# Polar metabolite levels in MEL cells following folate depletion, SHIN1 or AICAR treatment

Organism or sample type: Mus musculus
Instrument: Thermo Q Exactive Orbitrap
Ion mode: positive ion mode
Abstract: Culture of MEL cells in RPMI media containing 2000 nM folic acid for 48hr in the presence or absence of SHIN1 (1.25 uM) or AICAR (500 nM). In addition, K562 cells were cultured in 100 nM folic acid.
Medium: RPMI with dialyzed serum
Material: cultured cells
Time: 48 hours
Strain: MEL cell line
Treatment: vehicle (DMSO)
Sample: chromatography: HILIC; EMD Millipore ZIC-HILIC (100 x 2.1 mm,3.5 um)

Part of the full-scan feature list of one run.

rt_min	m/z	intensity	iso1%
8.65	446.054	1.4e6	-
8.65	130.050	1.4e6	-
8.65	184.108	1.4e6	-
8.65	236.077	1.3e6	-
8.65	244.093	1.3e6	-
8.65	444.057	1.2e6	-
8.65	180.051	1.1e6	-
8.65	183.077	1.1e6	-
8.65	230.077	1.1e6	-
8.65	719.059	1.1e6	-
8.65	176.092	1.0e6	-
8.65	276.072	9.9e5	5
8.65	448.051	9.5e5	-
8.65	260.172	8.0e5	-
8.65	342.080	7.8e5	-
8.65	128.034	7.6e5	-
8.65	179.041	7.6e5	-
8.65	225.006	7.6e5	-
8.65	497.060	7.0e5	-
8.65	218.066	6.7e5	-
8.65	144.029	6.7e5	-
8.65	228.090	6.7e5	-
8.65	206.066	6.6e5	-
8.65	225.091	6.6e5	-
8.65	177.051	6.5e5	-
8.65	248.077	6.5e5	-
8.65	319.114	6.1e5	6
8.65	342.120	5.9e5	-
8.65	346.125	5.5e5	-
8.65	256.043	5.2e5	-
8.65	236.113	5.1e5	-
8.65	283.050	5.0e5	-
8.65	189.051	4.9e5	-
8.65	373.105	4.7e5	-
8.65	215.067	4.6e5	-
8.65	220.095	4.6e5	-
8.65	229.035	4.5e5	-
8.65	442.061	4.4e5	-
8.65	219.089	4.4e5	-
8.65	299.038	4.3e5	-
8.65	395.048	4.1e5	-
8.65	84.045	3.9e5	-
8.65	258.060	3.8e5	-
8.65	188.056	3.7e5	-
8.65	316.066	3.5e5	-
8.65	142.050	3.4e5	-
8.65	318.081	3.2e5	-
8.65	113.035	3.2e5	-
8.65	350.101	3.2e5	-
8.65	352.105	3.1e5	-
8.65	344.042	3.1e5	-
8.67	274.092	2.8e6	11
8.67	294.082	1.4e6	13
8.67	314.085	1.1e6	-
8.67	259.045	5.4e5	-
8.67	292.103	4.8e5	-
8.69	298.077	2.6e6	-
8.69	338.342	2.4e6	28
8.69	252.144	2.1e6	12
8.69	194.103	2.0e6	-
8.69	180.087	2.0e6	-
8.69	74.060	1.9e6	-
8.69	218.114	1.9e6	-
8.69	107.066	1.8e6	-
8.69	401.215	1.5e6	24
8.69	231.098	1.5e6	-
8.69	360.140	1.4e6	5
8.69	216.581	1.4e6	-
8.69	113.071	1.2e6	-
8.69	314.053	1.1e6	-
8.69	191.103	1.1e6	-
8.69	138.600	1.0e6	-
8.69	230.114	1.0e6	-
8.69	208.082	9.6e5	-
8.69	112.087	9.4e5	-
8.69	172.061	8.8e5	-
8.69	194.085	7.8e5	-
8.69	241.034	7.0e5	-
8.69	354.084	6.1e5	-
8.69	214.032	5.9e5	-
8.69	297.069	5.8e5	-
8.69	226.180	5.1e5	-
8.69	266.087	5.0e5	-
8.69	332.064	5.0e5	-
8.69	761.587	4.7e5	-
8.69	207.098	4.6e5	-
8.69	402.145	4.5e5	-
8.69	125.071	4.2e5	-
8.69	158.165	4.1e5	-
8.69	95.060	3.8e5	-
8.69	268.103	3.8e5	-
8.69	287.039	3.4e5	-
8.69	786.601	3.1e5	-
8.69	263.124	3.0e5	-
8.69	158.093	3.0e5	-
8.71	432.155	2.0e6	19
8.71	375.199	3.9e5	-
8.71	329.146	3.1e5	-
8.73	332.147	1.3e6	8
8.73	213.088	1.1e6	-
8.73	412.118	1.1e6	20
8.73	78.067	9.7e5	-
8.73	124.073	4.7e5	-
8.73	373.208	3.6e5	-
8.73	411.122	3.2e5	-
8.73	186.059	3.0e5	-
8.73	86.096	3.0e5	-
8.73	279.159	3.0e5	-
8.77	132.077	2.2e6	-
8.77	110.071	1.3e6	-
8.81	118.079	8.0e5	-
8.84	167.045	1.1e6	-
8.84	333.086	6.8e5	-
8.84	401.137	5.6e5	-
8.84	258.148	5.4e5	-
8.86	307.040	3.9e5	-
8.88	251.124	1.0e6	-
8.88	71.073	7.1e5	-
8.88	468.155	3.8e5	-
8.90	402.133	2.5e6	-
8.92	86.096	9.4e5	-
8.92	698.265	9.0e5	-
8.92	296.098	7.6e5	-
8.92	132.106	5.3e5	-
8.92	440.061	4.1e5	-
8.92	270.111	3.4e5	-
8.94	537.196	1.9e6	11
8.94	261.173	8.4e5	-
8.94	261.181	5.2e5	-
8.96	361.087	2.7e6	-
8.96	94.062	2.4e6	-
8.96	258.003	1.9e6	-
8.96	296.066	1.9e6	14
8.96	258.133	1.9e6	-
8.96	283.110	1.9e6	8
8.96	258.084	1.5e6	-
8.96	666.133	1.4e6	-
8.96	134.070	1.4e6	-
8.96	397.154	1.2e6	21
8.96	523.200	8.8e5	-
8.96	469.199	7.3e5	-
8.96	133.063	7.2e5	-
8.96	256.202	4.8e5	-
8.96	260.041	4.7e5	-
8.96	386.169	4.0e5	-
8.96	337.090	3.5e5	-
8.96	403.137	3.5e5	-
8.96	522.203	2.9e5	-
8.97	261.605	1.1e6	-
8.97	262.604	7.0e5	-
8.97	396.158	3.6e5	-
8.99	261.117	1.7e6	-
8.99	432.144	1.1e6	-
8.99	132.071	1.1e6	-
8.99	258.152	8.5e5	-
8.99	275.088	8.4e5	-
8.99	71.073	7.0e5	-
8.99	384.065	2.9e5	-
9.03	257.997	1.3e6	-
9.03	159.077	8.8e5	-
9.03	446.160	7.7e5	31
9.03	258.075	7.2e5	-
9.03	259.128	5.2e5	-
9.03	113.071	4.8e5	-
9.03	90.058	4.7e5	-
9.03	343.153	3.6e5	-
9.03	318.077	3.5e5	-
9.05	380.112	1.2e6	-
9.07	405.209	6.6e5	23
9.07	193.083	6.0e5	-
9.07	308.108	5.2e5	-
9.07	83.060	4.6e5	-
9.11	119.045	1.6e6	-
9.11	173.056	5.6e5	-
9.11	110.071	4.6e5	-
9.11	304.114	3.8e5	-
9.12	398.111	3.0e5	-
9.14	329.146	2.2e6	14
9.14	376.129	2.0e6	14
9.14	189.051	7.8e5	-
9.14	143.045	5.3e5	-
9.14	234.077	4.5e5	-
9.14	171.040	4.1e5	-
9.14	342.073	3.9e5	-
9.16	377.203	3.3e5	9
9.18	220.075	1.8e6	-
9.18	320.091	1.8e6	-
9.18	223.048	1.4e6	-
9.18	197.092	7.1e5	-
9.18	125.071	6.5e5	-
9.18	248.035	6.4e5	-
9.18	201.051	5.8e5	-
9.18	147.095	4.3e5	-
9.18	154.044	3.2e5	-
9.20	374.131	4.6e5	-
9.22	130.045	1.4e6	-
9.22	154.100	1.1e6	-
9.22	358.164	6.7e5	10
9.22	130.043	4.8e5	-
9.22	191.040	4.6e5	-
